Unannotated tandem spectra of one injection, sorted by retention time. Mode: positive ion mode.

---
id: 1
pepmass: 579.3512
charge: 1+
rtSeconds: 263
peaks:
  83.0871: 0.19
  95.0872: 0.17
  107.0873: 0.18
  111.0823: 0.16
  125.0980: 0.30
  175.0992: 0.18
  213.1155: 0.41
  227.1317: 0.18
  463.2667: 0.23
  579.3526: 1.00

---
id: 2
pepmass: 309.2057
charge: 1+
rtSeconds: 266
peaks:
  81.0704: 0.66
  93.0703: 0.65
  95.0860: 0.77
  99.0444: 0.98
  107.0858: 0.91
  123.0806: 0.74
  125.0963: 0.70
  205.1224: 0.63
  291.1949: 1.00
  309.2096: 0.63

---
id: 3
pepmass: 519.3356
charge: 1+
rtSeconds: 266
peaks:
  81.0704: 0.07
  93.0704: 0.06
  95.0859: 0.07
  99.0443: 0.08
  107.0858: 0.10
  109.1014: 0.06
  123.0805: 0.06
  125.0961: 0.10
  461.2931: 0.06
  519.3335: 1.00

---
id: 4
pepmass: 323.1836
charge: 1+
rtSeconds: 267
peaks:
  81.0704: 0.33
  93.0713: 0.37
  95.0860: 0.43
  99.0445: 0.39
  99.0808: 0.34
  107.0859: 0.37
  123.0807: 0.35
  153.0909: 0.32
  165.0907: 0.37
  323.1829: 1.00

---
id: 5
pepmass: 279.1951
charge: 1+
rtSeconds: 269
peaks:
  81.0705: 0.72
  93.0703: 0.40
  95.0506: 0.39
  95.0859: 0.71
  99.0444: 1.00
  107.0858: 0.43
  109.0650: 0.51
  109.1014: 0.45
  121.1013: 0.38
  193.0889: 0.42

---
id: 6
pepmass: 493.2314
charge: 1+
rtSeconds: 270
peaks:
  93.0704: 0.64
  95.0861: 0.71
  99.0444: 0.74
  107.0858: 1.00
  109.0652: 0.61
  109.1028: 0.62
  121.1014: 0.65
  123.0806: 0.71
  125.0962: 0.96
  133.1013: 0.63

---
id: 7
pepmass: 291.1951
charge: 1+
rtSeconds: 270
peaks:
  81.0705: 0.71
  93.0703: 0.83
  95.0860: 0.71
  107.0858: 1.00
  121.1013: 0.66
  123.0821: 0.65
  135.0804: 0.79
  149.0980: 0.61
  273.1847: 0.69
  275.2047: 0.77

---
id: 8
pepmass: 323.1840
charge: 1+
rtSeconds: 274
peaks:
  81.0704: 0.17
  93.0703: 0.18
  95.0860: 0.21
  107.0858: 0.17
  109.0652: 0.13
  109.1015: 0.13
  119.0856: 0.12
  123.0805: 0.14
  221.0809: 0.21
  323.1825: 1.00

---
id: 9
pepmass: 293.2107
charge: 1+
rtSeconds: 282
peaks:
  81.0704: 0.72
  93.0703: 0.64
  95.0859: 0.77
  107.0858: 0.77
  121.1013: 0.51
  125.0978: 0.63
  151.1117: 1.00
  163.1140: 0.52
  195.1014: 0.54
  275.2050: 0.59

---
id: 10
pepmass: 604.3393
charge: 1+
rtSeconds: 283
peaks:
  81.0714: 0.20
  83.0871: 0.27
  95.0872: 0.20
  97.1029: 0.38
  107.0873: 0.26
  125.0980: 0.69
  189.1154: 0.57
  213.1160: 0.27
  227.1321: 1.00
  245.1431: 0.20

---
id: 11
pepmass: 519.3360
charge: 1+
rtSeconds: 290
peaks:
  81.0704: 0.07
  93.0703: 0.08
  95.0859: 0.10
  105.0703: 0.08
  107.0859: 0.12
  109.0651: 0.07
  109.1016: 0.08
  125.0961: 0.11
  149.0963: 0.07
  519.3330: 1.00

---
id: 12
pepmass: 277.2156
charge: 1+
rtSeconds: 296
peaks:
  81.0704: 1.00
  93.0703: 0.92
  95.0859: 0.93
  105.0702: 0.49
  107.0858: 0.85
  109.1014: 0.62
  119.0857: 0.52
  121.1013: 0.73
  135.1168: 0.64
  181.1221: 0.54

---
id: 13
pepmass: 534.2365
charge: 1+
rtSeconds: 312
peaks:
  89.0602: 0.08
  105.0338: 0.13
  113.0599: 0.05
  149.0597: 1.00
  150.0630: 0.11
  193.0858: 0.19

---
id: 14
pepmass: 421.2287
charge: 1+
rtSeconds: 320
peaks:
  146.9816: 0.17
  221.0546: 0.05
  321.1433: 0.14
  341.2659: 1.00
  342.2691: 0.25
  421.2318: 0.46

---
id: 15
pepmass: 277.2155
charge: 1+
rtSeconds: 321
peaks:
  79.0547: 0.45
  81.0704: 1.00
  93.0703: 0.83
  95.0496: 0.48
  95.0860: 0.75
  107.0858: 0.67
  109.1014: 0.53
  149.0233: 0.52
  151.1116: 0.74
  235.1691: 0.51

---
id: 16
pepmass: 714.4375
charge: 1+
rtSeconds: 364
peaks:
  589.4283: 1.00
  590.4316: 0.39
  591.4344: 0.05
  633.4543: 0.17
  634.4582: 0.13

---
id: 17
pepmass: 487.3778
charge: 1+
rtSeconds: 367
peaks:
  81.0713: 0.10
  85.1026: 0.12
  89.0602: 1.00
  133.0876: 0.38
  151.0987: 0.12
  195.1227: 0.43
  362.3634: 0.28
  363.3738: 0.12
  391.3413: 0.86
  392.3523: 0.13

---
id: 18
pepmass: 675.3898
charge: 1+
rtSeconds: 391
peaks:
  85.0774: 0.07
  89.0611: 0.06
  98.9846: 0.29
  117.0920: 0.04
  146.9354: 0.18
  226.8785: 0.06
  226.8995: 1.00
  228.8986: 0.05
  485.3810: 0.09
  596.5183: 0.05

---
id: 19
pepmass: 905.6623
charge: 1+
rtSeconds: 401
peaks:
  81.0713: 0.37
  83.0870: 0.23
  95.0869: 0.38
  115.0770: 0.42
  117.0913: 0.49
  175.1352: 0.30
  603.5450: 0.24
  604.5377: 0.73
  605.5406: 1.00
  606.5589: 0.30

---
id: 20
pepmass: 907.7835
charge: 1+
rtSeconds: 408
peaks:
  81.0710: 0.06
  89.0606: 0.07
  95.0869: 0.06
  97.1025: 0.04
  117.0922: 0.08
  121.1027: 0.06
  265.2586: 0.04
  603.5416: 0.08
  625.5261: 0.19
  907.7720: 1.00

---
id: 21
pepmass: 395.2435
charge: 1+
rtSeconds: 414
peaks:
  81.0709: 0.05
  89.0610: 0.06
  112.0880: 0.05
  145.1024: 0.06
  174.9925: 0.05
  189.0081: 0.05
  211.1358: 0.05
  303.2319: 0.07
  349.2362: 0.32
  395.2407: 1.00

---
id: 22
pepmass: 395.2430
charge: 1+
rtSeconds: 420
peaks:
  97.1028: 0.05
  109.1028: 0.06
  112.0881: 0.05
  145.1022: 0.05
  206.1199: 0.11
  303.2353: 0.15
  331.1823: 0.05
  349.2340: 0.35
  350.2414: 0.05
  395.2409: 1.00

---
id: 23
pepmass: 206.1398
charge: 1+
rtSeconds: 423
peaks:
  95.0609: 0.36
  115.9657: 0.53
  124.0872: 0.56
  137.0821: 1.00
  148.0867: 0.49
  163.0977: 0.48
  164.0954: 0.52
  165.1134: 0.85
  179.0926: 0.37
  206.1432: 0.74

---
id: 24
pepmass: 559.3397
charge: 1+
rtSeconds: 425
peaks:
  95.0505: 0.06
  128.9245: 0.08
  149.0981: 0.06
  204.9540: 0.12
  222.9644: 0.78
  223.9710: 0.08
  279.0269: 1.00
  280.0292: 0.13
  281.0280: 0.06
  335.0903: 0.14

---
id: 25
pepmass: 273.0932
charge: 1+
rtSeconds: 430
peaks:
  109.0770: 0.06
  110.0725: 0.03
  124.0876: 0.04
  146.9991: 0.04
  150.1042: 0.09
  165.0105: 0.09
  167.0071: 0.05
  174.0110: 0.08
  232.0723: 0.03
  273.0938: 1.00

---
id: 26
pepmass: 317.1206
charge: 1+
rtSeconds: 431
peaks:
  80.9493: 0.10
  82.9459: 0.03
  90.9778: 0.04
  134.0740: 0.02
  136.0880: 0.03
  149.0616: 0.03
  184.1888: 0.02
  259.1710: 0.02
  301.1454: 0.02
  317.1202: 1.00

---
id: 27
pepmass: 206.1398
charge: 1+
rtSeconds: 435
peaks:
  112.0873: 0.48
  115.9642: 0.60
  124.0870: 0.77
  137.0821: 0.98
  148.0867: 0.59
  163.0976: 0.54
  164.0929: 0.64
  165.1132: 1.00
  189.1131: 0.39
  206.1429: 0.88

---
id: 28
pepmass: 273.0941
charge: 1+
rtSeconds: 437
peaks:
  112.0881: 0.03
  124.0875: 0.05
  150.1040: 0.09
  165.0107: 0.09
  174.0112: 0.10
  189.1150: 0.04
  203.1455: 0.04
  230.1410: 0.05
  232.0718: 0.03
  273.0941: 1.00

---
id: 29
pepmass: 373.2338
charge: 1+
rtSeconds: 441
peaks:
  90.9771: 0.67
  327.1929: 0.09
  327.2266: 1.00
  328.2359: 0.25
  373.2363: 0.27

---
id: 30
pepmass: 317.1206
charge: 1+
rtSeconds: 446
peaks:
  76.9918: 0.02
  80.9484: 0.21
  82.9462: 0.14
  90.9779: 0.11
  110.0731: 0.02
  124.0884: 0.02
  139.0184: 0.02
  149.0607: 0.03
  301.1853: 0.02
  317.1203: 1.00

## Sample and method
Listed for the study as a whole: Homo sapiens, environmental samples
MS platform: Orbitrap (Q-Exactive)
Preparation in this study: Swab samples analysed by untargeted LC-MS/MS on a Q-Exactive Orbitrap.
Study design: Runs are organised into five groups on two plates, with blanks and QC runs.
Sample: material: swab
